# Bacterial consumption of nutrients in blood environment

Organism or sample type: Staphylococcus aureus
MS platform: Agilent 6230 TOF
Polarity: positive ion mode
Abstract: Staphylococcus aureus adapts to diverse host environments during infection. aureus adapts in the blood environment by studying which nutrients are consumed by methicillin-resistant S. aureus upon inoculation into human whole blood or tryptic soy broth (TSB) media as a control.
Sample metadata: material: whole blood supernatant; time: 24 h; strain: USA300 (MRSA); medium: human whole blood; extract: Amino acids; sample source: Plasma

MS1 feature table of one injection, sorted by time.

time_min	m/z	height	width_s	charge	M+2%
18.37	104.060	6.4e3	49	-	-
18.39	223.103	1.7e4	7	-	-
18.39	112.553	1.1e4	24	-	-
18.39	270.116	1.1e4	9	-	-
18.39	256.112	6.4e3	13	-	-
18.40	241.094	3.3e4	21	-	-
18.40	315.025	8.8e3	50	-	-
18.40	268.124	8.5e3	81	-	-
18.40	224.105	6.7e3	14	-	-
18.42	305.114	1.3e4	144	-	-
18.42	311.035	1.2e4	10	-	-
18.42	291.099	1.1e4	65	-	-
18.42	276.091	7.5e3	10	-	-
18.44	241.090	3.1e4	12	-	-
18.45	219.131	8.4e3	10	-	-
18.45	302.974	7.1e3	16	-	-
18.47	254.109	8.6e3	32	-	-
18.47	232.151	7.2e3	16	-	-
18.49	278.214	1.6e4	6	-	-
18.49	277.105	9.6e3	29	-	-
18.49	165.008	6.4e3	28	-	-
18.50	322.186	1.6e4	8	-	-
18.50	296.157	6.8e3	7	-	-
18.50	218.145	6.3e3	8	-	-
18.50	339.207	6.3e3	11	-	-
18.52	246.124	1.2e4	31	-	-
18.52	279.104	1.2e4	13	-	-
18.52	240.124	9.1e3	53	-	-
18.52	419.972	6.6e3	214	-	-
18.54	192.080	1.0e4	14	-	-
18.54	175.027	7.4e3	7	-	-
18.55	345.020	6.4e3	10	-	-
18.59	223.100	1.9e4	88	-	-
18.59	172.088	9.0e3	43	-	-
18.59	313.161	8.3e3	17	-	-
18.60	322.184	1.6e4	5	-	-
18.60	232.102	1.3e4	7	-	-
18.60	248.084	1.2e4	15	-	-
18.60	381.214	7.5e3	159	-	-
18.62	278.206	1.8e4	15	-	-
18.62	159.007	1.6e4	33	-	-
18.62	113.048	8.7e3	98	-	-
18.62	319.138	8.4e3	116	-	-
18.62	315.029	8.3e3	10	-	-
18.64	241.095	3.3e4	12	-	-
18.64	287.093	1.6e4	319	-	-
18.64	262.089	1.1e4	13	-	-
18.64	252.021	1.1e4	20	-	-
18.64	294.017	7.0e3	16	-	-
18.65	285.110	1.2e4	6	-	-
18.65	337.054	1.0e4	20	-	-
18.65	176.140	6.2e3	88	-	-
18.67	321.031	7.5e3	10	-	-
18.67	276.215	6.6e3	64	-	-
18.67	256.112	6.3e3	8	-	-
18.69	84.995	1.1e4	11	-	-
18.69	142.071	8.8e3	35	-	-
18.70	112.555	1.1e4	12	-	-
18.70	224.105	6.8e3	6	-	-
18.70	109.536	6.4e3	21	-	-
18.72	170.078	1.3e4	74	-	-
18.72	219.139	7.1e3	6	-	-
18.72	296.159	6.3e3	10	-	-
18.74	240.123	8.9e3	13	-	-
18.75	246.123	1.2e4	13	-	-
18.75	219.057	8.1e3	28	-	-
18.75	254.112	7.9e3	19	-	-
18.75	175.030	7.5e3	9	-	-
18.75	316.976	7.2e3	58	-	-
18.77	270.114	1.3e4	14	-	-
18.77	115.551	7.8e3	61	-	-
18.77	302.975	6.9e3	10	-	-
18.79	296.154	7.9e3	8	-	-
18.79	362.977	6.5e3	8	-	-
18.80	192.082	9.7e3	11	-	-
18.82	233.075	1.4e4	25	-	-
18.84	280.162	8.5e3	34	-	-
18.85	216.090	7.5e3	13	-	-
18.87	278.214	1.7e4	40	-	-
18.87	200.049	1.2e4	30	-	-
18.87	158.009	7.8e3	93	-	-
18.87	179.541	7.2e3	35	-	-
18.87	152.949	6.5e3	335	-	-
18.89	182.106	2.4e4	104	-	-
18.89	266.111	6.8e3	5	-	-
18.89	272.965	6.4e3	17	-	-
18.90	327.142	8.3e3	11	-	-
18.92	293.116	1.9e4	23	-	-
18.92	277.105	9.4e3	34	-	-
18.92	188.127	9.1e3	101	-	-
18.92	236.118	8.9e3	19	-	-
18.92	294.015	7.3e3	15	-	-
18.92	219.138	7.1e3	7	-	-
18.94	132.081	3.0e4	185	-	-
18.94	315.024	9.4e3	8	-	-
18.94	302.968	7.2e3	11	-	-
18.95	283.109	2.0e4	7	-	-
18.95	172.087	8.8e3	8	-	-
18.95	256.113	6.7e3	9	-	-
18.99	216.087	7.9e3	11	-	-
